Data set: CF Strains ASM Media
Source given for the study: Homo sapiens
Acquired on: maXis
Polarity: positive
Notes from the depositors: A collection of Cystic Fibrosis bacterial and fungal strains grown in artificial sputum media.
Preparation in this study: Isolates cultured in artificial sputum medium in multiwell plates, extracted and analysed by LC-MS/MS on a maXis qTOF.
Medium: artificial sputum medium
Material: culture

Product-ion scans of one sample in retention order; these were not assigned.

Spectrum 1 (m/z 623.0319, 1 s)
#MZ, RelativeIntensity
540.005, 999
623.032, 918
477.991, 314
455.987, 233
558.018, 216
475.995, 201
393.972, 170
413.977, 162
541.009, 157
415.970, 118
331.953, 96
125.989, 83
395.962, 82
245.935, 69
351.961, 66
168.002, 64
329.957, 64
292.920, 63
269.937, 61
478.993, 58
248.992, 57
457.982, 50
291.934, 49
269.991, 49
352.944, 48
353.954, 47
290.008, 47
560.025, 46

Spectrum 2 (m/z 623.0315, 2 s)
#MZ, RelativeIntensity
623.030, 999
540.005, 889
558.016, 403
477.990, 280
455.985, 199
393.971, 181
331.952, 153
475.995, 140
415.970, 134
413.974, 132
541.006, 114
457.983, 102
248.980, 89
287.945, 81
478.986, 80
289.942, 78
353.958, 72
351.957, 70
354.939, 69
602.015, 64
559.024, 60
204.975, 56
520.001, 56
290.927, 54
291.941, 53
285.946, 50
411.979, 49
394.968, 48

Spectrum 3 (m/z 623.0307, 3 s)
#MZ, RelativeIntensity
540.005, 999
623.032, 905
477.991, 382
558.015, 282
475.992, 224
393.972, 167
415.969, 165
455.989, 156
541.007, 117
413.975, 110
331.953, 98
351.961, 84
457.981, 79
287.949, 77
290.929, 76
394.971, 74
602.020, 71
289.941, 63
353.955, 62
204.972, 57
269.934, 56
456.987, 52
336.940, 50
274.937, 49
243.939, 47
333.951, 47
495.992, 47
373.961, 46

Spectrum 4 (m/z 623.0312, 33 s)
#MZ, RelativeIntensity
623.031, 999
540.005, 863
477.990, 408
558.016, 402
475.994, 190
413.975, 170
541.006, 167
455.987, 165
393.970, 131
415.971, 131
167.999, 114
311.950, 101
395.965, 97
331.955, 95
602.021, 89
373.967, 82
289.950, 79
478.996, 76
351.958, 74
457.977, 74
559.017, 73
125.992, 69
333.950, 67
353.954, 63
542.002, 61
476.998, 58
309.950, 57
371.970, 57

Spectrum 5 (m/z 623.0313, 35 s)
#MZ, RelativeIntensity
540.006, 999
623.032, 934
558.016, 438
477.989, 287
475.993, 202
393.969, 187
331.953, 182
455.985, 174
351.963, 159
415.973, 140
559.018, 124
457.982, 98
125.996, 95
413.977, 91
541.006, 84
478.987, 82
291.938, 82
540.070, 79
353.963, 78
289.941, 69
290.927, 68
274.930, 67
395.966, 62
311.946, 61
204.976, 55
394.036, 55
99.994, 55
602.020, 52

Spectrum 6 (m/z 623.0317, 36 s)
#MZ, RelativeIntensity
623.032, 999
540.005, 803
558.019, 335
477.989, 330
393.970, 252
475.993, 180
413.975, 165
541.007, 152
415.970, 115
455.986, 110
331.956, 105
336.943, 82
602.026, 77
559.015, 65
289.947, 63
291.936, 59
457.982, 58
353.957, 54
274.923, 53
207.981, 52
456.062, 48
414.961, 45
352.940, 43
371.969, 43
476.089, 42
394.968, 42
498.977, 41
250.908, 40

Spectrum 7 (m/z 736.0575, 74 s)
#MZ, RelativeIntensity
644.010, 999
622.015, 168
366.966, 157
532.767, 135
366.106, 121
249.063, 112
610.667, 112
644.128, 110
658.740, 108
377.023, 104
645.022, 101
542.839, 99
558.832, 97
562.843, 95
473.793, 93
521.844, 93
645.994, 93
532.799, 90
526.746, 88
565.648, 88
587.884, 88
460.735, 86
555.440, 82
447.964, 77
442.733, 75
620.100, 75
458.821, 73
403.147, 71

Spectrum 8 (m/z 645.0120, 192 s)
#MZ, RelativeIntensity
645.015, 999
437.217, 632
528.271, 601
496.928, 546
585.289, 546
277.104, 538
643.200, 538
608.134, 515
467.145, 491
427.126, 484
299.160, 476
397.206, 468
641.734, 468
86.095, 437
642.269, 437
525.556, 429
288.192, 421
474.923, 421
493.919, 421
113.072, 413
434.006, 413
455.260, 413
481.731, 413
553.011, 413
217.118, 406
496.874, 406
457.953, 398
498.298, 390

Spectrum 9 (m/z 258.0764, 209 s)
#MZ, RelativeIntensity
209.070, 999
210.070, 274
241.040, 223
131.002, 168
196.060, 166
181.072, 162
149.010, 132
132.045, 130
183.090, 123
80.974, 121
155.064, 111
197.071, 111
167.025, 110
144.071, 106
161.974, 106
168.070, 106
200.059, 104
206.167, 104
159.088, 102
214.094, 102
104.050, 100
134.074, 100
215.088, 100
82.995, 98
227.025, 98
103.053, 93
218.982, 93
242.042, 91

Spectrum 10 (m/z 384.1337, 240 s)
#MZ, RelativeIntensity
223.086, 999
211.087, 516
366.122, 291
224.090, 138
196.062, 97
195.099, 96
212.090, 92
367.126, 88
369.105, 83
163.003, 61
161.025, 59
221.108, 59
251.078, 55
351.096, 55
131.005, 53
54.911, 52
225.093, 51
259.103, 49
210.079, 48
92.052, 46
209.055, 46
254.104, 45
136.930, 44
168.069, 44
174.057, 44
223.054, 44
352.101, 44
65.888, 43

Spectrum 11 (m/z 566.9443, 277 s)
#MZ, RelativeIntensity
295.967, 999
293.969, 679
327.946, 211
137.025, 209
296.969, 207
494.965, 196
310.117, 169
289.898, 150
460.014, 138
479.026, 134
311.926, 132
331.940, 130
254.989, 127
327.983, 123
330.951, 123
566.942, 123
271.986, 121
271.838, 119
530.947, 117
86.098, 115
274.331, 115
207.225, 113
149.093, 111
181.041, 111
274.107, 111
293.218, 111
344.069, 111
363.968, 111

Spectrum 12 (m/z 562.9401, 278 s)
#MZ, RelativeIntensity
293.970, 999
271.987, 751
137.026, 399
273.986, 345
481.974, 296
363.964, 234
272.996, 203
345.958, 194
295.965, 186
347.954, 181
138.025, 147
484.963, 145
445.952, 139
329.940, 128
463.965, 125
365.961, 107
309.936, 98
293.245, 94
294.974, 93
347.714, 86
274.018, 85
274.988, 85
348.014, 82
472.055, 81
510.890, 81
222.253, 80
309.975, 80
289.137, 78

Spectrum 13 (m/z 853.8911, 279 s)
#MZ, RelativeIntensity
481.969, 999
463.956, 577
598.924, 521
483.970, 510
329.944, 411
506.900, 379
363.964, 358
447.946, 342
327.948, 303
602.918, 301
600.925, 280
309.935, 271
465.959, 260
599.933, 248
580.912, 241
271.987, 234
466.969, 209
484.980, 209
807.992, 202
347.951, 191
311.930, 186
345.954, 184
578.652, 165
464.966, 163
288.894, 161
365.958, 161
482.978, 161
500.919, 161

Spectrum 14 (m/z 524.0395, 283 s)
#MZ, RelativeIntensity
389.076, 999
361.081, 335
407.085, 250
390.079, 215
293.089, 189
301.060, 153
261.059, 144
319.071, 139
362.085, 108
330.057, 105
408.092, 104
245.067, 101
329.055, 99
524.038, 98
294.092, 94
504.217, 91
233.074, 90
304.090, 85
191.983, 80
265.057, 79
294.066, 78
271.916, 77
137.093, 75
296.016, 75
333.053, 75
223.081, 72
226.069, 72
237.012, 71

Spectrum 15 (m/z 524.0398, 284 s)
#MZ, RelativeIntensity
389.076, 999
390.079, 296
293.091, 275
407.084, 265
361.082, 233
233.068, 227
362.083, 187
329.060, 174
273.066, 135
319.067, 128
524.040, 102
301.060, 80
205.074, 72
331.063, 58
250.068, 54
173.025, 52
318.057, 52
389.137, 48
408.097, 44
274.064, 43
278.233, 42
247.046, 41
261.069, 41
302.066, 40

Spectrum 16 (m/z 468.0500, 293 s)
#MZ, RelativeIntensity
223.087, 999
211.086, 503
247.048, 277
224.089, 173
250.072, 120
291.077, 77
123.121, 64
183.096, 61
212.093, 61
225.098, 61
166.889, 61
202.110, 61
135.034, 58
303.078, 56
371.219, 55
250.797, 54
75.018, 52
452.232, 49
233.970, 48
217.961, 47
235.085, 47
195.089, 46
231.046, 46
240.073, 46
209.066, 46
125.099, 45
246.070, 45
150.012, 44

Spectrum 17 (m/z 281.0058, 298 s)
#MZ, RelativeIntensity
244.041, 999
209.070, 490
246.036, 487
245.042, 371
279.005, 270
241.971, 237
208.067, 194
281.002, 189
247.035, 162
117.859, 138
100.025, 131
216.035, 122
181.073, 117
131.003, 115
161.015, 115
179.056, 112
183.063, 108
190.077, 107
111.060, 103
183.088, 103
182.056, 100
210.071, 98
218.042, 95
120.057, 93
175.200, 93
279.093, 93
211.075, 91
173.002, 88

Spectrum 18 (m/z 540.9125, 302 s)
#MZ, RelativeIntensity
352.948, 999
354.945, 903
381.030, 721
379.033, 697
153.000, 533
540.914, 444
210.068, 365
380.035, 318
202.952, 230
200.952, 227
538.910, 226
154.010, 158
201.956, 119
205.087, 117
204.988, 100
211.070, 100
353.952, 99
194.030, 96
355.945, 92
229.032, 91
235.039, 91
444.935, 91
182.092, 90
296.019, 87
279.182, 85
382.040, 85
452.228, 85
233.032, 82

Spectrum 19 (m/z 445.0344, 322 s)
#MZ, RelativeIntensity
162.054, 999
137.025, 850
310.070, 532
133.064, 498
149.023, 331
311.077, 298
174.055, 185
144.040, 180
109.098, 151
137.978, 147
173.098, 147
230.065, 144
293.092, 142
162.098, 135
186.091, 135
210.082, 133
288.070, 133
326.982, 133
216.109, 122
116.044, 120
98.040, 117
298.161, 117
105.068, 113
173.965, 113
261.949, 113
203.108, 108
331.205, 108
188.073, 106

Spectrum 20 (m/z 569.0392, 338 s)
#MZ, RelativeIntensity
434.077, 999
191.079, 314
406.083, 173
435.080, 158
177.062, 142
390.091, 142
148.035, 111
216.132, 94
409.157, 94
159.056, 89
221.028, 87
119.060, 85
216.153, 83
298.161, 83
403.674, 83
236.957, 80
346.055, 80
247.015, 79
363.085, 79
179.115, 77
313.057, 77
393.073, 77
254.719, 76
312.948, 73
349.085, 73
351.091, 73
434.196, 73
452.008, 73

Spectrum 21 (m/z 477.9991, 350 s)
#MZ, RelativeIntensity
343.033, 999
299.044, 296
344.039, 160
341.058, 142
345.046, 140
361.088, 137
343.073, 130
161.052, 117
362.044, 113
281.065, 108
258.183, 101
187.041, 98
346.077, 95
315.056, 92
331.067, 92
131.019, 85
250.058, 85
221.063, 84
309.061, 84
317.058, 81
287.969, 79
292.055, 79
350.016, 79
298.947, 76
300.041, 76
222.082, 73
324.048, 73
461.085, 73

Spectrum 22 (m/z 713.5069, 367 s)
#MZ, RelativeIntensity
299.305, 999
282.277, 322
300.308, 242
283.279, 136
280.265, 118
297.294, 114
438.194, 102
437.193, 89
111.041, 55
265.270, 52
296.067, 50
301.315, 48
630.864, 40

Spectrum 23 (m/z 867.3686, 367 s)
#MZ, RelativeIntensity
453.168, 999
454.172, 249
437.192, 155
455.172, 132
453.232, 94
456.170, 80
388.691, 67
773.322, 59
438.200, 55
343.225, 52
428.655, 52
209.072, 50
333.150, 49
550.611, 49
568.270, 46
604.527, 45
164.943, 44
210.067, 44
763.917, 42
308.170, 41
396.224, 40

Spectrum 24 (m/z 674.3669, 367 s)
#MZ, RelativeIntensity
260.164, 999
437.196, 341
258.141, 297
438.198, 288
261.162, 174
149.013, 161
353.932, 158
343.144, 156
221.280, 147
259.147, 143
218.144, 139
355.148, 130
581.036, 123
131.008, 117
162.053, 117
241.269, 112
310.964, 112
175.139, 110
415.947, 110
119.088, 108
313.145, 106
452.998, 106
614.963, 106
251.100, 101
599.070, 99
258.931, 97
411.980, 97
514.865, 97

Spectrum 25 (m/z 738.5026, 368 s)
#MZ, RelativeIntensity
738.505, 999
437.194, 711
644.011, 462
438.193, 400
437.243, 354
252.159, 268
684.970, 256
180.162, 245
176.045, 241
135.077, 233
548.705, 229
626.835, 229
324.180, 222
306.287, 218
381.226, 206
396.177, 206
488.302, 206
284.126, 194
512.990, 194
146.977, 183
282.166, 183
696.039, 183
257.092, 179
269.079, 179
438.315, 179
643.064, 171
297.207, 167
534.025, 167

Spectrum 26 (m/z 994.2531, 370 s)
#MZ, RelativeIntensity
437.191, 999
438.193, 326
439.201, 106
578.045, 85
437.256, 60
349.997, 56
397.234, 43
849.080, 41

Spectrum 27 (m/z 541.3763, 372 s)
#MZ, RelativeIntensity
272.202, 999
270.185, 745
271.188, 153
273.201, 131

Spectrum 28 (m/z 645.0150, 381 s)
#MZ, RelativeIntensity
645.020, 999
203.128, 971
277.955, 902
289.932, 819
283.022, 805
261.159, 777
274.094, 763
481.138, 735
614.913, 735
316.213, 722
605.011, 722
272.205, 708
326.177, 708
632.632, 708
258.135, 694
507.253, 694
325.313, 680
623.039, 680
635.841, 680
245.035, 666
527.248, 625
343.225, 569
471.343, 569
178.911, 555
463.042, 555
469.989, 541
374.041, 527
318.125, 513

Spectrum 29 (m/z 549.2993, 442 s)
#MZ, RelativeIntensity
379.168, 999
233.112, 238
380.172, 230
149.018, 210
549.298, 138
173.059, 108
247.206, 89
271.114, 89
134.088, 87
530.361, 85
341.206, 82
379.241, 80
165.086, 79
217.080, 77
319.227, 77
121.065, 76
115.080, 75
361.159, 75
122.069, 73
255.164, 73
474.304, 69
275.126, 68
465.252, 68
379.760, 65
104.992, 62
269.138, 62
391.156, 61
159.053, 58

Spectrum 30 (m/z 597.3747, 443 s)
#MZ, RelativeIntensity
319.224, 999
320.225, 249
301.141, 152
595.380, 119
321.231, 53
225.054, 42
263.032, 42
303.084, 41
431.343, 40

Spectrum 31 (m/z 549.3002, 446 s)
#MZ, RelativeIntensity
379.169, 999
380.173, 369
104.993, 270
233.111, 229
215.101, 212
380.214, 131
319.223, 115
337.288, 108
133.066, 105
135.082, 105
135.119, 101
149.018, 100
293.238, 98
247.209, 96
437.945, 94
457.111, 94
293.157, 93
153.128, 91
181.015, 91
267.191, 91
416.758, 91
284.297, 87
320.230, 87
527.302, 87
341.933, 86
490.294, 84
519.308, 84
136.077, 80

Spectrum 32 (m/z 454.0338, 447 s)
#MZ, RelativeIntensity
319.072, 999
320.074, 192
420.058, 116
341.206, 95
319.216, 91
338.077, 88
403.031, 86
150.100, 85
379.357, 82
151.115, 81
291.068, 81
267.171, 78
340.288, 78
138.093, 76
156.042, 72
313.286, 72
157.922, 68
419.054, 68
452.279, 65
210.082, 64
324.324, 64
321.071, 59
371.217, 59
213.072, 57
145.053, 55
353.197, 55
263.085, 54
290.793, 54

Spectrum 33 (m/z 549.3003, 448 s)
#MZ, RelativeIntensity
379.169, 999
380.172, 584
233.114, 213
149.021, 179
549.297, 162
104.992, 159
95.048, 140
197.931, 138
251.125, 130
381.184, 126
530.375, 122
397.180, 118
128.107, 112
174.052, 106
202.109, 104
419.283, 104
352.135, 100
331.143, 98
355.174, 98
441.342, 98
483.133, 98
110.086, 96
207.007, 96
547.262, 94
323.254, 92
115.963, 90
381.148, 90
341.213, 88

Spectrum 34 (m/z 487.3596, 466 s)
#MZ, RelativeIntensity
487.361, 999
149.074, 124
287.029, 113
133.061, 102
196.859, 102
402.270, 96
260.164, 93
258.851, 91
401.238, 91
199.127, 84
331.179, 84
372.164, 84
197.152, 82
216.931, 78
158.925, 75
342.684, 73
466.029, 71
401.210, 65
208.133, 64
273.098, 64
445.262, 62
325.220, 53

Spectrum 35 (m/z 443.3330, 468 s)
#MZ, RelativeIntensity
443.332, 999
340.317, 420
283.263, 287
85.069, 188
428.211, 145
280.173, 138
195.061, 131
249.097, 129
387.274, 120
236.098, 118
278.107, 118
398.301, 115
97.100, 113
340.377, 108
392.144, 108
155.999, 106
342.319, 106
441.288, 106
258.956, 104
263.076, 104
284.269, 104
440.406, 104
205.962, 102
354.875, 102
254.009, 97
145.082, 95
183.061, 95
238.096, 90

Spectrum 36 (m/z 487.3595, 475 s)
#MZ, RelativeIntensity
487.361, 999
167.030, 168
118.981, 155
125.097, 146
322.833, 144
135.114, 139
138.023, 132
126.092, 128
337.209, 128
354.134, 126
216.138, 117
404.042, 117
188.960, 110
317.154, 110
427.220, 110
485.255, 110
200.972, 99
476.072, 99
80.890, 97
209.081, 97
365.111, 97
473.093, 97
357.159, 92
155.104, 90
355.219, 88
305.166, 81
348.341, 81
326.281, 76

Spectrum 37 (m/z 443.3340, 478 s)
#MZ, RelativeIntensity
443.332, 999
386.121, 90
138.135, 83
163.954, 81
429.035, 78
314.783, 75
441.311, 75
149.128, 71
288.199, 71
425.280, 70
365.240, 68
183.088, 67
328.915, 65
138.907, 64
242.909, 62
276.076, 62
283.266, 61
314.142, 59
199.144, 58
208.036, 55
424.325, 52
90.974, 49
440.962, 49
350.995, 47
440.528, 47
426.732, 41
368.362, 40
441.275, 36

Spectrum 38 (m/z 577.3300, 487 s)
#MZ, RelativeIntensity
379.170, 999
407.205, 470
380.174, 328
104.989, 293
233.113, 270
408.206, 199
577.326, 165
575.400, 155
443.897, 124
318.185, 115
347.158, 113
236.101, 112
417.128, 110
180.000, 105
377.262, 105
149.023, 101
347.251, 100
501.245, 94
442.972, 93
239.242, 91
310.302, 91
151.110, 88
283.256, 88
302.218, 86
183.053, 84
241.047, 84
303.107, 84
431.273, 84

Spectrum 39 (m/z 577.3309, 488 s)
#MZ, RelativeIntensity
379.171, 999
407.198, 382
577.329, 192
380.173, 149
104.993, 95
262.146, 89
420.187, 63
313.163, 61
233.115, 55
149.018, 54
413.256, 54
146.864, 53
331.172, 53
243.135, 51
297.005, 50
304.128, 50
498.254, 49
215.101, 48
258.119, 48
397.190, 48
408.429, 47
383.702, 46
407.273, 46
460.291, 46
523.275, 46
296.146, 45
369.343, 45
381.190, 45

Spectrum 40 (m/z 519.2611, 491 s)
#MZ, RelativeIntensity
519.259, 999
115.089, 143
367.241, 132
242.286, 126
516.359, 122
517.376, 120
208.165, 114
338.915, 114
499.373, 112
140.069, 110
252.065, 110
364.186, 108
329.196, 103
275.115, 95
315.125, 95
385.305, 91
491.338, 89
499.279, 83
381.983, 81
517.317, 81
404.813, 79
429.393, 79
375.280, 74
468.357, 74
45.053, 72
461.268, 72
363.115, 70
205.042, 68

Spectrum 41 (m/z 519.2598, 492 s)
#MZ, RelativeIntensity
519.258, 999
287.153, 144
128.107, 125
165.050, 125
368.064, 123
107.083, 117
189.130, 113
260.170, 111
335.294, 104
129.097, 102
135.119, 102
149.025, 100
321.142, 100
403.280, 100
475.452, 96
291.101, 94
194.082, 93
251.044, 93
420.231, 93
121.101, 91
140.071, 91
222.114, 89
299.955, 89
367.336, 89
517.299, 87
260.247, 83
384.973, 83
421.259, 83

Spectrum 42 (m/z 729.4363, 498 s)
#MZ, RelativeIntensity
184.074, 999
729.437, 718
592.534, 290
590.509, 214
583.373, 180
531.270, 176
437.322, 164
591.528, 153
353.266, 151
86.106, 147
315.106, 138
115.074, 124
267.064, 122
353.405, 122
428.219, 122
353.207, 120
135.119, 117
321.163, 111
678.234, 111
81.072, 109
348.983, 109
132.093, 107
183.169, 107
622.032, 105
686.431, 105
403.300, 103
135.084, 101
402.262, 101

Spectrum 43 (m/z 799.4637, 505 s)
#MZ, RelativeIntensity
184.073, 999
353.266, 802
661.605, 145
354.271, 135
659.632, 133
264.268, 125
796.627, 116
353.816, 110
244.044, 107
430.188, 105
98.070, 102
334.138, 101
701.662, 101
342.305, 97
140.906, 96
197.233, 94
185.111, 93
660.600, 91
520.501, 90
337.172, 88
796.579, 88
471.261, 87
353.314, 85
354.336, 85
369.347, 80
395.268, 80
191.024, 79
339.281, 79

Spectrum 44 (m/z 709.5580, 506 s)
#MZ, RelativeIntensity
353.266, 999
379.282, 795
380.285, 308
354.268, 224
184.075, 65
355.270, 54
381.289, 48

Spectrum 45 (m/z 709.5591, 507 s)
#MZ, RelativeIntensity
353.266, 999
379.281, 891
380.285, 233
354.267, 157
355.282, 63
350.265, 48

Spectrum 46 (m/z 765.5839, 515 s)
#MZ, RelativeIntensity
409.292, 999
410.291, 245
379.282, 106
184.074, 104
411.292, 86
372.256, 71
413.312, 69
181.087, 67
379.214, 57
185.081, 56
413.266, 55
168.085, 50
340.333, 50
377.332, 50
391.329, 50
404.961, 49
213.098, 48
346.236, 48
349.220, 48
410.372, 47
406.302, 46
413.830, 46
426.259, 46
384.209, 45
393.925, 45
719.359, 44
380.276, 44
487.082, 42

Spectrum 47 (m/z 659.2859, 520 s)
#MZ, RelativeIntensity
659.288, 999
364.367, 104
495.259, 104
147.117, 102
188.152, 102
237.168, 96
173.101, 91
322.244, 88
265.245, 86
319.221, 83
321.990, 83
177.113, 81
313.047, 81
583.241, 81
355.159, 80
417.250, 78
244.967, 77
582.269, 75
301.130, 72
656.457, 69
207.030, 67
228.202, 65
137.027, 64
312.294, 61
432.231, 61
527.211, 61
639.300, 61
321.288, 59

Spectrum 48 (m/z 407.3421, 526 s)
#MZ, RelativeIntensity
407.338, 999
184.072, 722
264.273, 232
124.996, 187
182.085, 149
146.060, 147
158.144, 145
86.106, 143
111.997, 138
185.076, 132
335.305, 129
147.110, 127
81.070, 120
310.313, 112
107.085, 109
268.170, 109
183.093, 103
196.107, 103
201.163, 103
149.025, 100
209.000, 100
248.122, 98
292.300, 98
189.879, 94
312.157, 91
201.121, 89
180.104, 85
266.282, 85

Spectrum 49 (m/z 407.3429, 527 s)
#MZ, RelativeIntensity
407.342, 999
264.265, 225
195.093, 113
87.096, 89
341.125, 81
185.073, 77
182.083, 71
405.250, 68
184.072, 65
291.125, 62
405.354, 62
166.065, 61
183.091, 61
251.150, 61
195.878, 60
142.999, 59
169.030, 59
225.108, 56
272.153, 56
304.309, 56
125.003, 55
170.997, 55
211.083, 54
280.243, 53
379.211, 51
335.240, 50
265.280, 48
251.050, 47

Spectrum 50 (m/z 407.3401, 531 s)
#MZ, RelativeIntensity
407.339, 999
184.074, 444
264.265, 166
250.178, 103
265.273, 92
267.178, 92
178.118, 89
235.094, 87
174.055, 76
340.960, 71
195.070, 67
317.292, 67
185.073, 66
151.093, 65
119.940, 62
124.997, 62
150.088, 62
182.083, 62
191.835, 62
222.186, 61
166.084, 60
193.109, 60
348.289, 60
239.996, 59
330.330, 56
229.125, 52
248.163, 51
393.282, 51

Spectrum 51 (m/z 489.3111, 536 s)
#MZ, RelativeIntensity
489.312, 999
283.249, 95
95.085, 85
135.119, 85
206.185, 85
125.034, 84
267.028, 84
356.277, 81
431.335, 81
392.266, 77
107.050, 75
247.209, 72
107.085, 71
313.261, 71
199.091, 69
201.039, 69
245.132, 67
410.086, 67
403.363, 65
266.026, 64
358.102, 64
125.887, 62
404.042, 62
427.097, 62
323.083, 61
310.302, 60
177.062, 58
287.160, 58
